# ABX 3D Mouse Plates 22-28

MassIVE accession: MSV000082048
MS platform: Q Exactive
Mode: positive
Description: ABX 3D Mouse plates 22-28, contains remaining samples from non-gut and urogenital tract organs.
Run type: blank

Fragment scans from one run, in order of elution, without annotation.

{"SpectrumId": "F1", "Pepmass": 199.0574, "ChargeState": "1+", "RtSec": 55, "mz_values": [60.995,74.097,84.960,100.076,150.173,176.980,194.943,194.992,199.057], "intensity_values": [5,100,28,34,6,48,11,9,11]}

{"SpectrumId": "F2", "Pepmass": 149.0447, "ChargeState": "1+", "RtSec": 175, "mz_values": [71.930,73.047,75.026,80.945,88.952,89.940,91.057,93.037,99.003,107.950,107.967,116.966,122.019,125.961,130.029,130.966,139.981,149.045], "intensity_values": [6,11,6,6,6,14,28,6,6,11,6,24,27,13,22,32,7,100]}

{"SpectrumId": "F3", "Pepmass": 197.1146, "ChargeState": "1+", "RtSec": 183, "mz_values": [75.078,91.054,174.985,181.100,197.115], "intensity_values": [6,100,22,6,68]}

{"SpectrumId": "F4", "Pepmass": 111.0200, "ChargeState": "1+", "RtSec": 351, "mz_values": [70.942,71.930,72.937,77.999,78.999,87.004,88.004,88.953,89.002,90.947,93.045,96.009,97.010,98.007,108.958], "intensity_values": [22,1,3,17,1,100,72,8,12,2,1,10,33,6,1]}

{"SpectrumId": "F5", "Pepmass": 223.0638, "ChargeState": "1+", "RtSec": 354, "mz_values": [84.960,155.975,159.969,176.980,199.997,219.143,223.063], "intensity_values": [100,19,28,39,100,16,31]}

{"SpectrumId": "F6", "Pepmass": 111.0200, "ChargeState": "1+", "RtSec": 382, "mz_values": [69.045,70.942,72.937,77.999,78.999,87.004,88.004,88.952,89.002,90.948,96.009,97.009,98.007,108.958], "intensity_values": [2,18,3,16,3,91,100,6,21,2,6,47,9,1]}

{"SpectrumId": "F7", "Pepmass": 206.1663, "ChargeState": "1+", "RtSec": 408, "mz_values": [52.939,84.960,113.964,114.966,115.964,116.053,116.972,131.974,133.975,156.990,165.114,165.991,184.002,191.143,192.146], "intensity_values": [1,2,4,4,100,2,3,3,24,2,2,9,15,72,5]}

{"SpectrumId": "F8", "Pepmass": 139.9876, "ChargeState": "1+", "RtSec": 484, "mz_values": [57.935,67.935,72.937,74.097,98.961,113.964,114.089,116.972,117.976,126.966,139.988], "intensity_values": [16,3,2,12,8,1,1,100,1,1,5]}

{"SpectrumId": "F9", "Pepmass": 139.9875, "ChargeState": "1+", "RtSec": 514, "mz_values": [56.943,57.935,67.935,72.937,74.097,90.948,98.071,98.961,113.964,114.089,116.972,139.988], "intensity_values": [1,19,1,3,12,1,1,8,2,1,100,5]}

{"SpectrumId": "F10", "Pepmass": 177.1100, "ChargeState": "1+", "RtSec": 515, "mz_values": [56.941,58.066,69.101,88.021,94.900,95.866,119.049,135.927,136.087,153.937,177.114], "intensity_values": [4,6,4,11,8,5,12,33,8,46,100]}

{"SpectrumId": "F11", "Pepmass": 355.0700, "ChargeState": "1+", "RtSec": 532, "mz_values": [55.964,57.070,61.011,73.047,75.026,79.021,91.057,93.037,95.016,103.075,113.964,117.073,131.089,285.009,331.302,355.070], "intensity_values": [5,6,15,48,10,12,100,12,27,16,8,36,14,67,8,39]}

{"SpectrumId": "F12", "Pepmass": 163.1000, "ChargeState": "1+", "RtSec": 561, "mz_values": [72.937,82.029,90.948,105.034,112.126,113.964,122.071,131.974,146.071,154.990,163.098], "intensity_values": [28,4,6,12,3,100,11,29,3,4,97]}

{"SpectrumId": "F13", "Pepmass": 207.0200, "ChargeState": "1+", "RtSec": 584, "mz_values": [115.964,116.972,133.975,138.979,156.990,165.113,165.991,184.002], "intensity_values": [100,3,27,1,2,2,5,11]}

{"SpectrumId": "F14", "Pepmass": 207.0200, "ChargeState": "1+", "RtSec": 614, "mz_values": [115.964,116.053,116.972,133.975,148.086,156.991,165.113,165.991,184.001,199.101], "intensity_values": [100,1,5,26,2,2,3,7,11,1]}

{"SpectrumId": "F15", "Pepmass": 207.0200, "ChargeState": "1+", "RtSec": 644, "mz_values": [58.066,115.964,116.972,133.974,165.113,165.991,184.002], "intensity_values": [2,100,3,23,3,7,10]}

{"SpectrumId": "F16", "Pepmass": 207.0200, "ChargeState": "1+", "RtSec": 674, "mz_values": [60.063,115.964,116.972,122.924,133.975,156.991,165.113,165.991,184.001], "intensity_values": [2,100,3,3,25,3,3,11,14]}

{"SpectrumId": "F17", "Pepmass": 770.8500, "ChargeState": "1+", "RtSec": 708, "mz_values": [90.977,158.964,195.003,226.951,294.938,362.926,393.291,397.437,408.717,430.913], "intensity_values": [56,56,3,100,7,12,2,2,2,3]}

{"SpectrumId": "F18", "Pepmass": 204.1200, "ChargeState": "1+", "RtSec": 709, "mz_values": [72.937,90.948,112.967,113.964,116.952,121.956,122.071,130.977,131.974,146.071,154.990,162.102,163.086,163.098,164.082,186.103,187.098,188.081], "intensity_values": [6,3,20,100,2,1,12,5,35,4,9,4,2,10,1,4,7,1]}

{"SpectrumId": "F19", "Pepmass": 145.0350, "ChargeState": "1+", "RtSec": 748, "mz_values": [55.935,62.929,72.937,78.997,84.960,90.947,97.008,102.970,103.956,104.009,116.953,118.942,118.967,121.966,122.019,123.022,126.955,131.109,140.952], "intensity_values": [4,14,2,1,9,6,5,1,8,4,1,1,7,93,100,1,5,1,2]}
